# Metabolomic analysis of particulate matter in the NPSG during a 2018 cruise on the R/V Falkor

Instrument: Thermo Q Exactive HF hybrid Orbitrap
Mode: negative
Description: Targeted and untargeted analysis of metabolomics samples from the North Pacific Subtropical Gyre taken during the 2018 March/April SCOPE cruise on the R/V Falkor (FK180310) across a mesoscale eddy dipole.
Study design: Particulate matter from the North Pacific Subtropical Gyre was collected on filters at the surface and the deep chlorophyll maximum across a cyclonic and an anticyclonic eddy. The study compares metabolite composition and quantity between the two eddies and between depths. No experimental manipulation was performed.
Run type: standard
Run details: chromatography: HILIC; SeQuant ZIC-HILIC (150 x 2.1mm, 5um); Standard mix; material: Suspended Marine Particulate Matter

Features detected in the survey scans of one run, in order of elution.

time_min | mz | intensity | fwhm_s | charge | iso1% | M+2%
3.92 | 123.044 | 1.2e5 | 7 | - | - | -
3.93 | 115.039 | 7.0e5 | 25 | - | - | -
3.93 | 61.027 | 3.2e5 | 17 | - | - | -
3.93 | 135.043 | 2.2e5 | 20 | - | - | -
3.93 | 194.910 | 1.5e5 | 11 | - | - | -
3.93 | 319.140 | 1.3e5 | 36 | - | - | -
3.93 | 157.015 | 1.3e5 | 41 | - | - | -
3.93 | 60.974 | 1.3e5 | 12 | - | - | -
3.93 | 229.144 | 1.2e5 | 48 | - | - | -
3.93 | 277.166 | 1.2e5 | 28 | - | - | -
3.95 | 289.130 | 4.9e5 | 132 | - | - | -
3.95 | 152.011 | 2.3e5 | 14 | - | - | -
3.95 | 192.913 | 2.2e5 | 17 | - | - | -
3.95 | 363.166 | 1.4e5 | 6 | - | - | -
3.96 | 108.021 | 8.9e5 | 6 | - | - | -
3.96 | 110.975 | 4.7e5 | 10 | - | - | -
3.96 | 300.980 | 4.1e5 | 4 | - | - | -
3.96 | 350.072 | 1.2e5 | 15 | - | - | -
3.96 | 119.034 | 1.2e5 | 9 | - | - | -
3.98 | 257.103 | 1.6e5 | 111 | - | - | -
3.98 | 61.010 | 1.3e5 | 12 | - | - | -
3.99 | 60.967 | 4.0e5 | 15 | - | - | -
3.99 | 74.024 | 1.6e5 | 10 | - | - | -
3.99 | 136.076 | 1.5e5 | 71 | - | - | -
3.99 | 92.049 | 1.2e5 | 9 | - | - | -
4.01 | 108.021 | 9.5e5 | 5 | - | - | -
4.01 | 278.133 | 1.4e5 | 73 | - | - | -
4.02 | 154.022 | 7.6e5 | 16 | - | - | -
4.02 | 405.213 | 1.2e5 | 5 | - | - | -
4.04 | 114.019 | 3.0e5 | 17 | - | - | -
4.04 | 60.947 | 2.3e5 | 13 | - | - | -
4.07 | 162.067 | 2.2e5 | 15 | - | - | -
4.07 | 96.008 | 1.5e5 | 14 | - | - | -
4.07 | 69.008 | 1.4e5 | 9 | - | - | -
4.08 | 146.024 | 1.4e5 | 22 | - | - | -
4.10 | 428.837 | 1.4e5 | 11 | - | - | -
4.10 | 191.093 | 1.2e5 | 14 | - | - | -
4.10 | 172.976 | 1.2e5 | 26 | - | - | -
4.10 | 111.044 | 1.1e5 | 5 | - | - | -
4.10 | 60.977 | 1.1e5 | 9 | - | - | -
